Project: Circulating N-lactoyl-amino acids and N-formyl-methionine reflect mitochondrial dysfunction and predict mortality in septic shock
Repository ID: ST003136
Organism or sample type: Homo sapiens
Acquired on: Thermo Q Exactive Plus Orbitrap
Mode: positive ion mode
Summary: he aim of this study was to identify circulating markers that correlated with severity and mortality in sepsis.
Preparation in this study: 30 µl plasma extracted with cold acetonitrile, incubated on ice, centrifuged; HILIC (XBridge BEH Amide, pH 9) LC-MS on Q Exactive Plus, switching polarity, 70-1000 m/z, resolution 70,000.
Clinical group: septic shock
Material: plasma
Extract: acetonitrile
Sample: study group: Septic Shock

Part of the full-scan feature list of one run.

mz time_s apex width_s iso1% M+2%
249.097 109 1.6e6 11 12 -
100.076 111 8.4e6 10 5 -
381.367 111 6.3e6 8 21 3
245.070 114 6.1e7 12 8 4
126.012 114 1.4e6 14 5 4
123.055 117 2.6e6 11 6 -
344.228 120 1.6e6 15 18 -
388.254 121 1.5e6 15 - -
118.086 121 1.4e6 21 6 -
185.128 126 3.6e7 13 10 -
265.204 126 3.0e6 31 37 -
126.091 126 2.5e6 13 7 -
243.055 127 6.6e6 33 8 4
299.139 127 2.4e6 14 19 -
243.181 127 1.2e6 14 13 -
372.201 129 4.8e6 16 18 3
520.340 131 1.2e7 26 - -
428.069 131 4.8e6 20 16 -
104.071 131 2.4e6 9 4 -
153.066 135 3.1e7 14 0 -
154.069 135 2.5e6 14 3 -
496.340 136 5.2e7 26 27 5
316.248 136 4.2e6 26 - -
521.343 136 3.6e6 26 - -
362.151 137 6.6e7 15 19 -
136.039 138 2.0e6 9 7 -
183.113 141 1.7e6 13 9 -
364.157 142 1.5e6 15 11 -
518.322 143 2.8e6 21 28 -
420.204 143 2.7e6 14 22 3
494.324 143 1.6e6 25 29 -
314.232 144 7.9e6 24 18 2
388.196 144 3.0e6 15 21 3
177.127 146 1.8e6 21 13 -
393.152 146 1.5e6 12 21 3
121.072 157 3.4e6 10 2 -
172.040 158 2.5e6 9 5 5
312.217 158 1.3e6 23 18 -
291.236 168 1.7e7 21 15 2
288.217 168 6.3e6 21 16 1
310.201 168 5.7e6 22 19 2
647.974 172 1.7e6 21 23 -
522.077 177 2.8e6 14 26 3
248.059 179 2.2e6 14 10 4
151.061 180 2.2e6 11 7 -
305.086 180 1.7e6 11 11 -
583.255 180 1.6e6 19 35 -
159.028 188 1.6e7 6 6 -
295.066 188 3.4e6 5 11 -
175.002 188 3.2e6 6 5 7
749.515 188 1.3e6 10 39 12
375.261 189 4.9e6 8 45 -
137.046 190 6.9e7 8 5 -
286.201 190 3.3e7 12 16 1
250.104 192 2.2e7 6 10 -
136.048 192 5.8e6 8 8 64
114.061 192 4.6e6 9 - -
113.035 192 3.2e6 8 - -
114.060 192 1.9e6 13 - -
332.243 192 1.3e6 11 20 -
114.079 192 1.2e6 6 - -
114.070 194 7.7e6 12 13 11
249.107 194 2.1e6 8 - -
172.119 194 1.6e6 9 6 -
118.086 194 1.3e6 29 - -
114.025 194 1.1e6 5 - -
227.125 196 1.5e8 9 9 -
228.122 196 3.2e6 9 5 -
114.066 197 1.0e9 12 0 -
115.069 197 4.7e7 12 2 -
115.063 197 1.2e7 12 4 -
166.072 198 3.2e6 5 - -
114.070 199 5.3e6 13 - -
114.053 199 1.3e6 8 - -
114.026 201 1.6e6 12 - -
114.108 201 1.2e6 7 - -
166.072 202 4.6e6 6 7 -
260.186 207 6.2e6 10 13 1
247.092 207 2.4e6 9 11 -
115.050 207 2.0e6 9 4 -
271.092 209 2.6e6 7 12 1
116.107 209 2.1e6 5 7 -
150.113 213 3.3e6 6 7 -
181.053 214 6.3e6 9 6 4
227.175 217 1.6e6 7 13 -
245.150 218 3.9e6 5 11 -
340.047 218 2.8e6 20 - -
336.053 218 1.8e6 18 - -
243.134 219 4.6e6 6 12 -
150.091 220 3.6e6 5 9 -
280.154 220 3.5e6 8 15 1
168.102 220 3.4e6 5 10 -
84.044 220 2.4e6 4 6 -
158.154 220 1.9e6 5 8 -
129.066 220 1.7e6 5 7 -
265.118 221 1.6e8 6 14 1
130.050 221 2.0e7 5 5 -
91.054 221 4.6e6 4 7 -
248.092 221 4.0e6 6 12 -
247.108 221 2.7e6 5 12 -
147.076 221 2.1e6 5 6 -
136.076 221 1.6e6 5 7 -
713.067 223 6.6e6 18 10 80
711.070 223 5.4e6 18 12 -
338.050 223 3.4e6 18 - -
717.061 223 2.9e6 18 - -
709.073 223 2.8e6 18 10 -
446.053 223 2.2e6 17 - -
74.096 223 1.9e6 6 6 -
444.056 223 1.7e6 17 - -
448.050 223 1.3e6 17 - -
499.056 223 1.3e6 13 - -
719.058 223 1.2e6 18 - -
304.212 224 2.2e6 8 17 -
130.061 226 3.7e6 7 4 -
118.086 226 1.2e6 8 - -
255.227 227 3.9e7 8 12 1
121.028 227 1.4e7 6 8 -
196.060 227 5.7e6 6 9 -
246.170 227 4.5e6 12 14 1
146.027 231 2.3e6 7 5 4
137.046 232 3.2e6 6 5 -
162.055 232 1.8e6 5 - -
257.226 232 1.3e6 5 19 -
348.135 234 2.1e6 17 18 -
122.081 234 1.9e6 10 4 2
118.123 241 5.1e6 6 6 -
476.337 241 2.7e6 9 31 6
249.061 244 4.3e6 8 11 -
159.092 244 2.9e6 7 12 -
205.097 245 1.1e8 7 12 1
188.071 245 7.0e7 7 12 -
227.079 245 1.8e7 7 11 1
175.071 245 1.1e7 7 7 1
243.053 245 1.0e7 7 12 6
409.187 245 3.2e6 6 22 -
146.060 245 2.4e6 7 8 -
144.081 245 1.3e6 7 14 -
132.081 245 1.2e6 7 9 -
259.050 246 6.1e7 5 9 4
281.031 246 2.9e6 6 9 -
166.086 247 2.8e8 6 10 -
120.081 247 1.2e8 6 9 1
103.054 247 9.1e6 6 9 -
118.065 247 2.9e6 7 8 6
149.060 247 2.4e6 5 - -
192.105 247 2.4e6 6 12 7
131.049 247 2.3e6 6 - -
107.049 247 1.5e6 6 6 -
167.084 247 1.2e6 6 - -
235.173 248 4.3e7 6 12 1
209.092 248 1.7e7 7 10 1
231.074 248 7.0e6 7 11 -
192.065 248 3.4e6 7 12 -
851.004 248 2.0e6 6 32 36
175.079 248 1.5e6 6 - -
210.050 248 1.3e6 8 11 -
94.065 248 1.3e6 7 7 -
593.333 248 1.2e6 8 37 -
232.154 249 1.5e7 7 11 -
114.066 249 1.2e6 12 - -
86.096 251 2.4e6 5 - -
591.317 252 1.2e6 8 36 -
86.096 253 4.7e7 5 9 -
402.233 253 1.7e6 6 18 -
132.102 255 2.3e8 7 0 -
86.096 255 7.0e7 6 0 -
133.105 255 1.5e7 7 3 1
358.207 255 2.5e6 5 13 -
908.956 256 3.9e7 6 26 6
942.940 256 2.7e6 8 33 8
314.181 256 2.2e6 6 15 -
100.993 256 2.2e6 6 - -
319.136 256 1.2e6 5 15 -
777.861 258 2.9e7 7 19 3
115.087 258 1.6e6 7 6 -
794.888 259 8.1e7 7 20 3
835.914 259 5.3e6 6 22 4
88.319 259 4.5e6 5 - -
86.427 259 1.6e6 5 - -
88.319 260 4.6e6 6 - -
629.496 260 3.1e6 5 51 -
576.106 260 2.7e6 5 22 9
253.128 260 2.5e6 6 9 -
270.155 260 2.3e6 6 9 -
582.126 260 2.3e6 5 16 9
396.043 260 2.3e6 6 12 8
275.110 260 1.6e6 5 - -
481.132 261 4.5e7 6 22 8
241.070 261 2.4e7 7 22 -
242.068 261 2.1e6 7 19 -
276.181 261 1.4e6 6 13 -
220.118 262 1.7e7 5 9 1
242.100 262 5.8e6 6 9 -
503.114 262 3.3e6 9 24 8
246.108 263 2.5e6 6 9 -
209.102 263 2.3e6 5 - -
202.119 263 1.8e6 9 8 2
231.084 263 1.3e6 5 - -
87.100 266 3.5e6 7 2 -
